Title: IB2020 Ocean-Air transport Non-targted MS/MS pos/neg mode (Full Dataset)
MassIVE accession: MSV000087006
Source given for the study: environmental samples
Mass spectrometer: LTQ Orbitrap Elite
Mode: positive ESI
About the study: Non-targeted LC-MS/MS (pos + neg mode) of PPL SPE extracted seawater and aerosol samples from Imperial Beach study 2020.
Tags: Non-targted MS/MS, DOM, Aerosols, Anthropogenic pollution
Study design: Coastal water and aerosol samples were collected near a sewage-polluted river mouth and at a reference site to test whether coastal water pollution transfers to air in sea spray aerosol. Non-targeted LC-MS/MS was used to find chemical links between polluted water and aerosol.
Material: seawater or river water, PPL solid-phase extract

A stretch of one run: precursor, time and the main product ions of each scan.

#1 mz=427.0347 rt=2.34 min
427.0334 100
269.1116 77
271.1271 30
299.1225 12
300.1298 5
257.0749 5
285.1061 4
244.0801 4
213.0860 4
212.0538 3
241.1166 3
253.1171 3
239.1018 3
412.0064 3
283.1275 2

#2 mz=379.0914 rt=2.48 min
198.9604 100
209.0909 48
72.0563 38
250.1037 32
333.1270 31
165.1013 31
361.1351 17
280.1137 12
163.0860 9
361.0980 9
227.1021 8
335.1581 6
150.0779 5
361.1757 5
289.1373 4
343.1247 4
315.1247 4
347.1208 4
319.1245 4
362.1205 4

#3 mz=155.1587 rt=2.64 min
155.1582 100
121.0973 70
92.0598 27
91.0536 14

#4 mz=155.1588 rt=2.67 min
155.1580 100
121.0972 76
92.0597 29
91.0535 16

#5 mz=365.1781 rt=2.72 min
365.1748 100
347.1650 40
347.1223 3
319.1249 1

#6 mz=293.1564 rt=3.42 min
293.1562 100
171.1200 91
172.1233 6
275.1459 5
105.0329 4

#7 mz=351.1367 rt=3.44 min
351.1408 100
333.1419 16
319.1270 7
305.1457 6
315.1625 5
287.1291 4
333.1815 4
291.1304 4
333.1029 4
315.1262 3
334.1277 3
245.1175 3
305.0586 3
305.1070 2
277.1150 2
306.1329 2
241.1228 2
259.1327 2
273.1124 2
259.0971 2
164.0706 2
301.1182 2
217.0879 2
189.0907 2
289.1046 2
243.1015 2
287.0950 2
217.1226 2

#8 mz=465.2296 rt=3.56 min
465.2243 100
407.1862 7
408.1893 1
447.1735 1
447.1246 1

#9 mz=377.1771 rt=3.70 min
377.1735 100
359.1128 9
359.1528 8
331.1211 6
313.1440 5
331.1515 5
285.1099 4
341.1378 3
257.1157 3
333.1335 3
285.1455 3
303.0961 3
313.1070 3
345.1433 3
299.1300 2
315.1231 2
341.1017 2
243.1016 2
295.1314 2
317.1430 2
271.1323 2
303.1243 2
271.0960 2
289.1075 2
267.1380 2
227.1066 2
253.1218 2
317.1039 2

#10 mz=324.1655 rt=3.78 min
324.1653 100
306.1334 3
306.0975 1
278.1391 1
306.1995 1
306.1691 1
291.9820 1
288.1236 1
260.1294 1
292.1162 1
264.1225 1

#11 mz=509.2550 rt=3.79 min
451.2116 100
491.1496 28
473.1458 14
123.0793 10
126.0525 7

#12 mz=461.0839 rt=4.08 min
461.0903 100
231.1371 18
232.1448 18
198.9605 16
163.0742 16
249.0119 15
181.0852 14
121.1004 12
443.0790 11
171.1157 11
93.0692 11
161.0259 11
121.0641 11
161.1318 11
81.0693 10
229.0877 9
147.1159 9
208.9814 9
135.0798 9
131.0155 8
185.1316 8
113.0225 8
119.0153 7
122.1083 7
182.9655 7
107.0846 7
119.0850 7
317.0392 7

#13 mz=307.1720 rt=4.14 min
185.1356 100
307.1718 72
186.1389 8

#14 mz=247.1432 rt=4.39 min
247.1471 100
202.1215 78
230.1161 39
147.0542 14
201.1260 9
212.1058 8
187.1105 8
173.0944 6
201.0890 5
229.0962 5
227.0482 5
229.1325 5
229.1214 5
187.0749 4
205.0833 4
159.1160 4
218.1044 4
205.1204 4
174.0900 3
145.1004 3
219.1003 3
241.0630 3
188.1054 3
219.1146 3
232.0864 3
159.0794 3
157.1005 3
173.1308 3

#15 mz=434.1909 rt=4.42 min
345.1788 100
363.1891 91
434.1846 84
372.1880 38
229.1324 27
416.1721 20
293.1117 19
390.1978 15
389.1673 12
374.1618 10
256.1434 10
416.1315 10
370.1642 10
388.1743 9
402.1547 9
388.1393 8
398.1594 7
371.1537 6
356.1477 6
344.1503 6
372.1448 6
286.1545 5
140.0710 5
370.1265 4
416.2072 4
172.9484 4
249.1231 4
201.8648 4

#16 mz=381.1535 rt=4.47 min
381.1481 100
363.1400 21
317.1386 14
317.8757 13
335.1490 10
345.1342 9
271.1305 9
321.1355 9
349.1363 9
299.1270 8
303.1188 8
257.1160 7
229.1219 7
299.1635 6
319.1522 6
363.1837 5
215.1069 5
275.1285 5
289.1082 5
289.1434 5
285.1114 5
345.1706 5
301.1422 5
261.1117 4
307.1222 4
317.1749 4
353.1748 4
327.1191 4

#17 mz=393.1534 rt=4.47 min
393.1483 100
375.1418 15
329.1356 10
347.1472 10
301.1412 8
357.1310 6
287.1250 6
311.1237 5
331.1494 5
283.1306 5
361.1338 4
285.1458 4
329.1725 4
375.1832 4
333.1337 4
269.1154 4
315.1210 4
273.1093 4
315.1576 3
349.1612 3
241.1201 3
231.0995 3
311.1606 3
349.1220 3
259.0948 3
305.1355 3
269.1517 3
255.1356 3

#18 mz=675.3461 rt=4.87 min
675.3441 100
601.3440 24
176.1059 23
602.3474 9
234.1111 3
177.1107 2
206.1161 2

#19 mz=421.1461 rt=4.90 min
421.1420 100
403.1766 3
357.1688 3
385.1615 2
375.1817 2
403.1265 2
403.2579 2
329.1379 2
315.1584 2
377.1538 2
311.1632 2
357.1320 1
339.1569 1
359.1836 1
359.1461 1
375.1430 1
361.1657 1
313.1414 1
273.1116 1
325.1419 1
389.1230 1
255.1366 1
367.1529 1
297.1471 1
347.1504 1
241.1226 1
343.1176 1
301.1435 1

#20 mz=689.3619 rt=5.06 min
689.3627 100
615.3584 23
190.1206 20
248.1262 13
373.7378 6
227.8007 6
516.0533 5
146.1926 5
351.0826 5
326.9066 5
556.3953 5
431.3797 5
250.8484 5
121.0628 5
330.2839 5
60.9222 5
540.9911 5
130.8772 5
405.0517 5
580.7665 5
146.1665 5
50.9912 4
56.9588 4

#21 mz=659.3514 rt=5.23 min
659.3497 100
585.3494 23
176.1059 19
206.1156 3
234.1114 3
177.1129 1
152.0218 1
518.2974 1
586.3533 1
195.1140 1

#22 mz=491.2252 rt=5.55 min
474.2141 100
370.2126 40
456.2029 28
142.0851 15
352.2012 12
147.0805 7
420.2285 5
438.1895 4
430.1862 4
124.0756 3
290.0077 3
163.1122 3
431.4279 3

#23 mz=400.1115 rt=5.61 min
400.1088 100
255.1968 24
254.1889 17
273.2065 9
204.1732 6
212.1419 5
382.0998 5
272.2000 5
160.1104 4
382.1659 2
213.1491 2
185.1193 2
240.1731 2
215.1649 2
200.1423 2
199.1344 2
354.1701 2
382.2060 2
187.1117 1
187.1342 1
340.1193 1
301.1414 1
88.0236 1
141.8388 1
335.9146 1
102.1330 1
310.1792 1
75.1053 1

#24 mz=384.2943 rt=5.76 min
222.1833 100
366.0941 70
366.1714 65
312.0476 54
271.0949 43
256.1437 43
366.2166 37
321.1653 36
236.1470 29
125.0959 29
196.0104 23
319.8347 22
228.0152 22
97.9334 22
356.1852 21
83.9871 21
353.1571 21
220.1697 21
143.1794 21
201.1269 20
265.1819 20
329.2297 20
65.9928 19
114.0019 19
77.0048 19
92.0191 19
61.0521 18

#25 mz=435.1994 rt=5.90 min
435.2041 100
417.1923 10
417.1408 9
391.1696 9
329.1681 7
375.1790 6
357.1686 6
371.1829 6
403.1360 6
389.1978 6
255.1380 5
283.1324 5
343.1892 5
399.1790 5
373.1973 5
343.1531 4
311.1639 4
353.1738 4
241.1215 4
339.1590 4
161.0957 4
133.1008 4
325.1787 4
391.2105 4
329.1369 4
179.1052 3
229.1218 3
357.1312 3

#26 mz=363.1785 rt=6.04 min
363.1733 100
345.1684 17
299.1632 13
317.1745 10
327.1582 8
271.1673 6
303.1588 6
303.1227 5
257.1522 4
285.1454 4
319.1501 4
229.1204 4
317.1386 4
345.1317 4
289.1781 4
271.1326 4
331.1170 4
301.1782 3
243.1377 3
281.1533 3
231.1378 3
299.1273 3
267.1368 3
257.1175 3
289.1440 3
247.1316 3
201.1272 3
261.1107 3

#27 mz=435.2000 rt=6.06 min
435.2023 100
371.1837 11
417.1870 10
403.1745 8
373.1969 6
343.1877 6
417.1474 5
391.1704 5
389.1974 5
297.1467 5
353.1734 5
357.1676 5
329.1731 5
325.1776 5
389.1576 5
343.1507 5
135.0795 4
357.1321 4
311.1609 4
161.0950 4
269.1530 4
339.1579 4
403.1313 4
417.2269 4
399.1798 4
165.0904 4
391.2105 4
151.1110 3

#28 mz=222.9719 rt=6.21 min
222.9715 100
96.0675 21
95.0597 2
217.0639 1
203.0486 1

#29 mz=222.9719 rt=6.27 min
222.9714 100
96.0674 21
95.0596 2
217.0638 2
203.0479 1

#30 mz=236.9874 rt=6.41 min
236.9870 100
110.0830 22
142.0728 4
109.0753 3
95.0596 2
